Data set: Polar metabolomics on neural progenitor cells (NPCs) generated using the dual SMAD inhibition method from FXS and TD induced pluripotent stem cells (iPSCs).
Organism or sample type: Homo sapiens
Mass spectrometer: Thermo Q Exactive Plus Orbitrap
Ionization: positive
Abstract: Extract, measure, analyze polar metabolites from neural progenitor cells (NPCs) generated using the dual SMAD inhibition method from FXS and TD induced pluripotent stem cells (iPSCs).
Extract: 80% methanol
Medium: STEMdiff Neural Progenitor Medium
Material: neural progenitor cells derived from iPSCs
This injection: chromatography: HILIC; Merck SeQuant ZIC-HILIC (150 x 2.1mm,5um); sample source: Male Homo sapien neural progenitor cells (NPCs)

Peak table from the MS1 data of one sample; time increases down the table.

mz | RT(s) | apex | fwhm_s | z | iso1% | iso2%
259.190 | 505 | 7.3e4 | 8 | - | - | -
172.060 | 506 | 7.2e5 | 10 | - | - | -
235.128 | 506 | 5.5e5 | 7 | - | - | -
659.139 | 506 | 5.3e5 | 13 | 1 | 25 | -
99.056 | 506 | 2.9e5 | 24 | - | - | -
112.051 | 506 | 2.5e5 | 17 | - | - | -
127.087 | 506 | 2.3e5 | 24 | - | - | -
408.050 | 506 | 1.8e5 | 10 | - | - | -
675.107 | 506 | 1.5e5 | 8 | - | - | -
246.181 | 506 | 1.2e5 | 7 | - | - | -
333.072 | 506 | 1.2e5 | 10 | - | - | -
211.096 | 506 | 8.0e4 | 11 | - | - | -
193.122 | 507 | 2.3e5 | 21 | - | - | -
339.264 | 507 | 2.2e5 | 16 | - | - | -
116.107 | 507 | 2.1e5 | 21 | - | - | -
125.038 | 507 | 2.0e5 | 13 | - | - | -
301.187 | 507 | 1.9e5 | 13 | - | - | -
639.146 | 507 | 1.8e5 | 8 | - | - | -
284.196 | 507 | 1.7e5 | 16 | - | - | -
681.120 | 507 | 1.5e5 | 13 | - | - | -
167.107 | 507 | 1.3e5 | 11 | - | - | -
142.032 | 507 | 1.2e5 | 11 | - | - | -
213.160 | 507 | 1.1e5 | 10 | - | - | -
284.079 | 507 | 9.0e4 | 7 | - | - | -
178.035 | 507 | 7.9e4 | 8 | - | - | -
89.060 | 507 | 7.5e4 | 7 | - | - | -
334.106 | 509 | 2.7e5 | 10 | - | - | -
76.021 | 509 | 2.4e5 | 8 | - | - | -
141.051 | 509 | 1.6e5 | 10 | - | - | -
105.068 | 509 | 1.6e5 | 11 | - | - | -
163.075 | 509 | 1.4e5 | 17 | - | - | -
220.133 | 509 | 1.3e5 | 14 | - | - | -
129.139 | 509 | 1.1e5 | 8 | - | - | -
112.076 | 509 | 7.6e4 | 7 | - | - | -
386.068 | 510 | 5.4e5 | 11 | - | - | -
242.175 | 510 | 2.2e5 | 13 | - | - | -
245.059 | 510 | 2.1e5 | 10 | - | - | -
653.122 | 510 | 2.0e5 | 11 | - | - | -
250.086 | 510 | 1.9e5 | 10 | - | - | -
237.164 | 510 | 1.6e5 | 11 | - | - | -
348.071 | 510 | 1.5e5 | 10 | - | - | -
279.101 | 510 | 1.4e5 | 10 | - | - | -
241.155 | 510 | 1.3e5 | 8 | - | - | -
270.316 | 510 | 1.2e5 | 11 | - | - | -
156.138 | 510 | 1.1e5 | 8 | - | - | -
315.158 | 510 | 8.7e4 | 6 | - | - | -
398.232 | 510 | 7.8e4 | 13 | - | - | -
128.071 | 512 | 6.8e5 | 16 | - | - | -
519.179 | 512 | 4.8e5 | 11 | - | - | -
77.022 | 512 | 3.8e5 | 10 | - | - | -
162.022 | 512 | 3.6e5 | 11 | - | - | -
291.064 | 512 | 3.0e5 | 8 | - | - | -
101.108 | 512 | 2.8e5 | 8 | - | - | -
215.154 | 512 | 2.6e5 | 11 | - | - | -
76.022 | 512 | 2.5e5 | 7 | - | - | -
174.127 | 512 | 2.4e5 | 24 | - | - | -
407.269 | 512 | 2.3e5 | 16 | - | - | -
290.080 | 512 | 2.2e5 | 10 | - | - | -
126.066 | 512 | 2.2e5 | 13 | - | - | -
310.738 | 512 | 1.8e5 | 8 | - | - | -
100.022 | 512 | 1.7e5 | 10 | - | - | -
568.185 | 512 | 1.6e5 | 8 | - | - | -
311.164 | 512 | 1.4e5 | 17 | - | - | -
82.066 | 512 | 1.3e5 | 6 | - | - | -
359.192 | 512 | 1.2e5 | 6 | - | - | -
116.017 | 512 | 1.2e5 | 7 | - | - | -
169.134 | 512 | 1.1e5 | 13 | - | - | -
101.060 | 512 | 1.1e5 | 11 | - | - | -
141.066 | 512 | 8.9e4 | 11 | - | - | -
173.165 | 512 | 8.1e4 | 7 | - | - | -
109.101 | 512 | 7.1e4 | 8 | - | - | -
252.107 | 513 | 5.5e5 | 8 | - | - | -
227.114 | 513 | 4.9e5 | 8 | - | - | -
154.017 | 513 | 4.5e5 | 10 | - | - | -
266.123 | 513 | 2.2e5 | 8 | - | - | -
114.111 | 513 | 2.0e5 | 13 | - | - | -
122.081 | 513 | 1.9e5 | 18 | - | - | -
152.049 | 513 | 1.9e5 | 8 | - | - | -
129.102 | 513 | 1.3e5 | 13 | - | - | -
143.154 | 513 | 1.1e5 | 11 | - | - | -
74.061 | 515 | 6.6e5 | 10 | - | - | -
95.061 | 515 | 3.6e5 | 54 | - | - | -
384.114 | 515 | 3.5e5 | 8 | - | - | -
239.106 | 515 | 2.9e5 | 21 | - | - | -
73.077 | 515 | 2.6e5 | 13 | - | - | -
124.087 | 515 | 2.4e5 | 17 | - | - | -
477.114 | 515 | 2.3e5 | 6 | - | - | -
523.146 | 515 | 2.1e5 | 6 | - | - | -
161.096 | 515 | 1.9e5 | 17 | - | - | -
391.193 | 515 | 1.4e5 | 8 | - | - | -
333.177 | 516 | 3.9e5 | 7 | - | - | -
131.034 | 516 | 3.5e5 | 10 | - | - | -
79.022 | 516 | 2.8e5 | 31 | - | - | -
141.139 | 516 | 2.5e5 | 21 | - | - | -
85.029 | 517 | 4.0e5 | 10 | - | - | -
301.127 | 519 | 6.8e5 | 7 | - | - | -
151.097 | 519 | 2.8e5 | 13 | - | - | -
469.657 | 522 | 6.7e5 | 11 | - | - | -
146.165 | 522 | 4.3e5 | 18 | - | - | -
140.011 | 523 | 6.4e5 | 13 | - | - | -
